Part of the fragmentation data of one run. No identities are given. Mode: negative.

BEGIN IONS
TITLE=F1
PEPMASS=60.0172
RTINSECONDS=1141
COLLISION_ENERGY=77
59.985 2
60.017 100
END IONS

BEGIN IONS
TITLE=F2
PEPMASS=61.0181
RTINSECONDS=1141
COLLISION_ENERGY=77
60.993 1
61.018 100
END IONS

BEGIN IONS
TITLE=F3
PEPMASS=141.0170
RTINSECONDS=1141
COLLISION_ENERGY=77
59.014 100
END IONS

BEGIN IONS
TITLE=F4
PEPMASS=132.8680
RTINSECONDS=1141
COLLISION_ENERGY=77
65.015 13
121.838 5
132.868 100
END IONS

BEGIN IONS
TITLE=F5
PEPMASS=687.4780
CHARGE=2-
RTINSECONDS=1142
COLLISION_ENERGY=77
144.087 7
152.996 20
164.534 7
169.109 7
201.819 7
227.198 8
234.604 7
253.217 76
254.221 13
255.232 100
257.009 7
281.248 64
359.427 7
359.977 7
392.228 8
1062.308 8
1305.436 8
END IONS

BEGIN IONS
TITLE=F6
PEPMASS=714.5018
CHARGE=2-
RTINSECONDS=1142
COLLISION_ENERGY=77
152.996 10
211.592 5
223.679 6
253.217 68
255.233 27
267.233 9
281.248 100
282.252 10
566.804 6
824.498 7
845.259 6
1223.661 6
END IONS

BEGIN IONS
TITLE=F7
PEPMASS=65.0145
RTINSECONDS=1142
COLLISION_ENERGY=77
64.007 3
65.015 100
END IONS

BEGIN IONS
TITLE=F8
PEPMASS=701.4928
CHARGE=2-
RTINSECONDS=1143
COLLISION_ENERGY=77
152.996 21
253.218 23
254.219 5
255.233 83
256.237 7
267.234 7
281.249 100
282.252 18
391.225 5
437.915 4
1020.244 4
END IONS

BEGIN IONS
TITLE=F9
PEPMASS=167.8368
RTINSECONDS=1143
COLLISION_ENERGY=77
42.274 4
71.245 5
79.370 5
132.868 100
147.964 5
167.837 11
END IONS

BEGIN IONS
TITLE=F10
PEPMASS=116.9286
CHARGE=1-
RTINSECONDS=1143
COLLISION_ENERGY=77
90.010 2
99.926 39
116.929 100
END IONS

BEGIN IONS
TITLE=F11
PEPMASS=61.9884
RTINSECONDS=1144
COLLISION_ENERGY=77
45.994 7
61.988 100
END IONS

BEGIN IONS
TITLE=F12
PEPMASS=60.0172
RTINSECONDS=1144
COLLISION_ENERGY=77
59.985 2
60.017 100
END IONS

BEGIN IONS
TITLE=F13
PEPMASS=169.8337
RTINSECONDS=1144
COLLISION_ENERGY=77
132.868 37
134.866 100
156.204 4
169.835 19
END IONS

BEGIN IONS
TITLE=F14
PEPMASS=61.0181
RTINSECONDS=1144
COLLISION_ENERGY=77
48.928 1
61.018 100
END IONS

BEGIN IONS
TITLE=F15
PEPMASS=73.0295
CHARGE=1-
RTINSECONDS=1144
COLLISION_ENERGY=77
66.778 4
73.030 100
END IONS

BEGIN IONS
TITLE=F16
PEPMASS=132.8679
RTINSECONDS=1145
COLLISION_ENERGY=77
44.949 4
65.015 24
91.030 7
92.034 6
106.042 20
132.868 100
END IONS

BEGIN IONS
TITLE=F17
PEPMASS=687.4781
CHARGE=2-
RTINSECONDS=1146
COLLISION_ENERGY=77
152.996 28
174.376 7
204.099 5
227.201 7
253.217 92
254.221 17
255.232 100
256.237 10
281.248 84
282.252 11
286.979 7
391.225 8
462.588 7
END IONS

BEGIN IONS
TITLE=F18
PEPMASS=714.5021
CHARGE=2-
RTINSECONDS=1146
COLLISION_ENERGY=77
152.996 8
253.217 50
254.220 6
255.233 17
267.233 7
281.248 100
282.252 9
602.539 5
827.983 5
863.110 6
956.291 4
1268.441 5
1343.426 6
END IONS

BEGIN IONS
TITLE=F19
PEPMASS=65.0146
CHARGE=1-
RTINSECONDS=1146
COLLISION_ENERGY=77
64.007 2
65.015 100
END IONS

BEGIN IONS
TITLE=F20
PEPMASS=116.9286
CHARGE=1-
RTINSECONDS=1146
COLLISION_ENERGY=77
90.010 2
99.926 30
116.929 100
END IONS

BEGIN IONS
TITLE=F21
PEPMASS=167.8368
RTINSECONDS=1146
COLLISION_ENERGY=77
64.948 5
132.868 100
159.141 4
167.837 11
END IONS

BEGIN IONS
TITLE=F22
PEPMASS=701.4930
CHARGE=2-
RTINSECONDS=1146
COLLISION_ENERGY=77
152.996 20
213.645 6
214.336 6
253.218 24
254.222 7
255.233 84
256.237 15
281.248 100
282.253 18
966.208 6
1164.962 6
END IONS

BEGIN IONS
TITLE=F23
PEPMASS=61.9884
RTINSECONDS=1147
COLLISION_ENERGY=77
45.994 7
61.988 100
END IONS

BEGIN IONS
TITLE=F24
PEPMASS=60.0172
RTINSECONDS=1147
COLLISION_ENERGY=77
59.985 2
60.017 100
END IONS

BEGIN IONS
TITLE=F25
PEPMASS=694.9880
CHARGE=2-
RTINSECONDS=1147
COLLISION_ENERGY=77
152.996 31
253.217 42
255.233 100
267.235 47
281.249 86
367.146 23
407.427 26
END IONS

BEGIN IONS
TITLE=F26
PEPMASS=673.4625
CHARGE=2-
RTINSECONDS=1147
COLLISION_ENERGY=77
253.217 100
254.222 18
255.232 77
281.249 27
284.680 15
941.975 16
END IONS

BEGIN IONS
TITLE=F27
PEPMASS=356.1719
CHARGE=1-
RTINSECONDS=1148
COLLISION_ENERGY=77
60.142 79
63.391 81
92.055 84
139.752 100
217.661 92
269.564 99
END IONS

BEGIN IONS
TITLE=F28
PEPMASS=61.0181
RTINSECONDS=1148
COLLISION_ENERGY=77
60.993 2
61.018 100
END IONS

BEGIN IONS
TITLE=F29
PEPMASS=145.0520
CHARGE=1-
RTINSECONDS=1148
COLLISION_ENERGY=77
46.031 65
65.014 62
118.041 81
145.052 100
END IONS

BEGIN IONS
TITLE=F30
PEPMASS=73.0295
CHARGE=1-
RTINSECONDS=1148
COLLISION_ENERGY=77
73.030 100
END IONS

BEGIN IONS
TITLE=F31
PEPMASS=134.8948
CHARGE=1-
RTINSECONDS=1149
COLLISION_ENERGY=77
51.957 2
99.926 14
134.895 100
END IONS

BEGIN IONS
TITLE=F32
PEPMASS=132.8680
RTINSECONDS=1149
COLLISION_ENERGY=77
65.015 15
119.925 6
132.868 100
END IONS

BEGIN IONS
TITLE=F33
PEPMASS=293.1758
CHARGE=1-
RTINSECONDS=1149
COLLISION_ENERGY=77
71.014 7
96.960 7
192.115 6
220.147 58
221.155 100
236.106 72
293.178 10
END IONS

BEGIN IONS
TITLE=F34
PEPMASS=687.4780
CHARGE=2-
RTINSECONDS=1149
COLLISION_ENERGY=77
152.996 24
182.234 5
227.201 5
253.217 61
254.220 9
255.233 100
256.237 9
281.249 57
282.253 6
391.225 5
END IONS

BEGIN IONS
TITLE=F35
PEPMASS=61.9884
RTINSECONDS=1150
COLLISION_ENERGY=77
45.994 7
61.988 100
END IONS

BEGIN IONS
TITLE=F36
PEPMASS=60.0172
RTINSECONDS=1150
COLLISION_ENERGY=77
59.985 1
60.017 100
END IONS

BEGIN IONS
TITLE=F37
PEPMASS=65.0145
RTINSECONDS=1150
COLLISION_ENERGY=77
64.007 3
65.015 100
END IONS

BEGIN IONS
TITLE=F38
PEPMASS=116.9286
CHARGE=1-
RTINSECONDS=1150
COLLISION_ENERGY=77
53.102 1
90.010 1
94.607 1
99.926 33
116.929 100
END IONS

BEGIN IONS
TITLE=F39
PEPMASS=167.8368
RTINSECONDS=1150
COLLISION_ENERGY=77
42.072 6
45.966 6
132.868 100
167.837 13
END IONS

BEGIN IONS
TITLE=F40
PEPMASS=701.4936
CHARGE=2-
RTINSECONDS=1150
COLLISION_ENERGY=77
152.996 17
155.042 5
191.661 6
236.833 4
253.217 22
254.221 8
255.233 77
256.236 8
281.248 100
282.252 19
319.851 5
423.927 5
671.538 5
1098.567 5
1223.776 5
1312.664 5
END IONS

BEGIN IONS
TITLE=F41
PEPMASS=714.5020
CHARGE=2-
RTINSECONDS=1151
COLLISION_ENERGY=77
152.996 12
234.634 5
253.217 59
255.233 21
261.376 6
267.232 7
281.249 100
282.253 10
785.929 5
END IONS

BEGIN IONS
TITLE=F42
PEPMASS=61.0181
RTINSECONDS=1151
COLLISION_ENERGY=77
60.993 2
61.018 100
END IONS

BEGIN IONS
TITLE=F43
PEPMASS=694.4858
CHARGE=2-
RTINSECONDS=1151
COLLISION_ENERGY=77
144.274 13
145.187 14
152.996 23
155.886 13
180.789 12
188.404 14
194.644 12
253.216 25
255.232 100
267.232 36
281.249 58
506.604 14
END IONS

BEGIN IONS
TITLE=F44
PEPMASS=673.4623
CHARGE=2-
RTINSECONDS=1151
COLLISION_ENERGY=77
146.568 15
152.998 20
207.836 20
227.203 18
253.217 100
255.232 99
781.956 20
942.944 19
END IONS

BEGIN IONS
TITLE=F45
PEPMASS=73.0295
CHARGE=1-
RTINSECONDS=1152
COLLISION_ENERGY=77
55.231 3
73.030 100
END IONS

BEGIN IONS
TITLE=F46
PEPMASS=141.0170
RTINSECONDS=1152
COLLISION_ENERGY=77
59.014 100
END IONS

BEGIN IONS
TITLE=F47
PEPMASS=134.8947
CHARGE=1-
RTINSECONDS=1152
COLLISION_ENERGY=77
74.002 2
99.926 14
126.093 3
134.895 100
END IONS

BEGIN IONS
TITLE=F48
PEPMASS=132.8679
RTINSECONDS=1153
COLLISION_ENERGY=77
41.015 5
65.015 10
106.041 6
132.868 100
END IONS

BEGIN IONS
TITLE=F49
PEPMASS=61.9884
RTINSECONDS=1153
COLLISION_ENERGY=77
45.993 7
61.988 100
END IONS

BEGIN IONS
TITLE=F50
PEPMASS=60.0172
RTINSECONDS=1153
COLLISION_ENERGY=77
59.985 2
60.017 100
END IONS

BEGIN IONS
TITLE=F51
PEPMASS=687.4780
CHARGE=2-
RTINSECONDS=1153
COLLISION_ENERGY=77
152.996 22
201.845 4
226.581 5
253.217 77
254.222 14
255.233 100
256.237 8
267.234 8
281.248 64
282.253 8
391.226 6
818.650 5
1207.096 5
END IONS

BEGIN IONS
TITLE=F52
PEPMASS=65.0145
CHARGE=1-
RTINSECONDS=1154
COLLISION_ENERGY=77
64.007 2
65.015 100
END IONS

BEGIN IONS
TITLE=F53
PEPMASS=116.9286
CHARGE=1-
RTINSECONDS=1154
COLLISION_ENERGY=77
75.948 1
90.010 2
99.926 36
116.929 100
END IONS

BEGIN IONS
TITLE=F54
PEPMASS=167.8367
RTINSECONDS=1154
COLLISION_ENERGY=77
45.680 4
52.149 5
53.940 5
55.093 6
101.426 5
106.809 5
111.501 5
132.868 100
167.837 13
END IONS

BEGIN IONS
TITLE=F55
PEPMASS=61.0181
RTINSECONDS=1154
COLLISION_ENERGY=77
60.993 2
61.018 100
END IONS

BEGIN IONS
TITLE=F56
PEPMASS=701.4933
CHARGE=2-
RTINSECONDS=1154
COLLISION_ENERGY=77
152.996 27
153.763 5
253.217 23
255.233 83
256.237 10
267.233 10
281.248 100
282.252 27
336.279 6
496.557 5
END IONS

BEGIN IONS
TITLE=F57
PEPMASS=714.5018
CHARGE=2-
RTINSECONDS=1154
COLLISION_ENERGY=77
152.997 10
170.226 5
253.217 42
255.233 28
267.233 9
281.248 100
281.284 9
282.252 9
362.737 5
925.127 6
END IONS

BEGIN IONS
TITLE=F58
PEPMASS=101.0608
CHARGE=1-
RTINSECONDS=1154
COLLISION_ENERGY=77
87.301 7
101.061 100
END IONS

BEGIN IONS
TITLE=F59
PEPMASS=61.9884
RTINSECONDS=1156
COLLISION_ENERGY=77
45.994 7
61.988 100
END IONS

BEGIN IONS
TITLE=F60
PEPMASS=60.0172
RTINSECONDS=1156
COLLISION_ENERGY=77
59.985 2
60.017 100
END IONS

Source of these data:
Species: Escherichia coli
Instrument: Thermo Orbitrap Exploris 240
Strain: clinical isolate
Dose: 4x MIC
Time: 2 h
Material: bacterial cell pellet
Sample: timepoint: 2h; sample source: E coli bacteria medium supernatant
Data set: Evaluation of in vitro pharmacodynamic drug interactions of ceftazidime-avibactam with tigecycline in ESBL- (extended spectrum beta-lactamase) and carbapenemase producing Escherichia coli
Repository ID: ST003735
